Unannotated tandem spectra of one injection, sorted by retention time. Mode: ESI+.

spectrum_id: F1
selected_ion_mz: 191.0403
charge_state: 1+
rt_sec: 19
peakList:
- [58.066, 2]
- [62.983, 4]
- [80.948, 1]
- [173.030, 22]
- [191.040, 100]

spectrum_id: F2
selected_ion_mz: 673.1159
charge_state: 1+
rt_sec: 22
peakList:
- [199.990, 8]
- [203.077, 5]
- [204.024, 9]
- [279.057, 6]
- [315.080, 64]
- [337.062, 100]
- [381.026, 33]

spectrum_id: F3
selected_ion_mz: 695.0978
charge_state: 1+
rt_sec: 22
peakList:
- [109.992, 5]
- [120.987, 5]
- [199.991, 10]
- [203.077, 9]
- [204.025, 17]
- [217.057, 7]
- [269.049, 16]
- [287.060, 16]
- [315.081, 14]
- [337.062, 75]
- [359.044, 100]
- [403.008, 26]
- [441.750, 6]
- [695.098, 7]

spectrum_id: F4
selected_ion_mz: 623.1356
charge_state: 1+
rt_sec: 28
peakList:
- [199.076, 5]
- [225.055, 13]
- [243.065, 16]
- [261.076, 5]
- [269.045, 9]
- [287.055, 39]
- [305.065, 15]
- [331.045, 100]
- [349.056, 5]

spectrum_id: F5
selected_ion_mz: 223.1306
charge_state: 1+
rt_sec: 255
peakList:
- [56.907, 2]
- [75.082, 2]
- [107.085, 3]
- [176.981, 12]
- [183.903, 3]
- [199.997, 13]
- [223.131, 100]

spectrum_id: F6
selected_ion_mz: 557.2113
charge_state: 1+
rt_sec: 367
peakList:
- [75.011, 5]
- [76.991, 5]
- [255.026, 6]
- [323.250, 5]
- [337.184, 33]
- [337.996, 6]
- [353.180, 13]
- [355.194, 46]
- [373.203, 7]
- [381.173, 100]
- [399.185, 27]

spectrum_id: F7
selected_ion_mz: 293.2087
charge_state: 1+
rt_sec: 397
peakList:
- [81.070, 6]
- [95.086, 3]
- [132.066, 16]
- [160.060, 18]
- [293.209, 100]

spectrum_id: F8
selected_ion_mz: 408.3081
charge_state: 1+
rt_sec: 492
peakList:
- [81.019, 100]
- [94.027, 35]
- [108.042, 7]
- [122.058, 7]
- [136.073, 7]
- [150.089, 11]
- [164.105, 14]
- [178.120, 13]
- [192.136, 10]
- [206.152, 19]
- [221.175, 14]
- [236.163, 9]
- [248.161, 7]
- [250.178, 76]
- [266.173, 17]
- [362.302, 5]
- [408.307, 4]

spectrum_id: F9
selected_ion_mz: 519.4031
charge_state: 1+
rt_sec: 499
peakList:
- [57.071, 6]
- [67.055, 10]
- [69.071, 9]
- [81.071, 17]
- [83.086, 13]
- [93.070, 13]
- [95.086, 15]
- [97.102, 13]
- [107.086, 6]
- [109.102, 7]
- [123.117, 11]
- [135.927, 6]
- [145.101, 7]
- [161.097, 7]
- [161.132, 7]
- [186.191, 6]
- [191.144, 6]
- [229.192, 6]
- [316.255, 6]
- [474.672, 7]
- [501.395, 13]
- [519.405, 100]

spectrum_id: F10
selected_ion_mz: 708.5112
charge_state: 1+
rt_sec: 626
peakList:
- [57.071, 14]
- [327.078, 17]
- [383.141, 36]
- [439.204, 59]
- [495.266, 100]
- [551.329, 41]
- [607.391, 37]
- [663.452, 16]

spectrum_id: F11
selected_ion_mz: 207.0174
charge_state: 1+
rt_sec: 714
peakList:
- [115.964, 100]
- [116.972, 7]
- [133.975, 52]
- [156.991, 7]
- [165.991, 8]
- [184.002, 13]

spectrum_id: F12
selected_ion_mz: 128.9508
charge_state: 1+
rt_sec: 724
peakList:
- [58.066, 5]
- [59.931, 27]
- [69.934, 11]
- [77.002, 5]
- [85.007, 66]
- [86.007, 100]
- [94.013, 14]
- [95.012, 12]
- [105.956, 6]
- [111.969, 29]
- [118.968, 27]
- [122.019, 24]
- [123.966, 10]

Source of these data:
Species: Homo sapiens
MS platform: Q Exactive
Sample: method: C18 reverse phase, positive mode, Q Exactive; extract: methanol-water (4:1); material: blood plasma; clinical group: Alzheimer's disease or chronic illness
Dataset: Metabolomic analysis of Alzheimers Disease
Keywords: Alzheimer's, Plasma, CSF
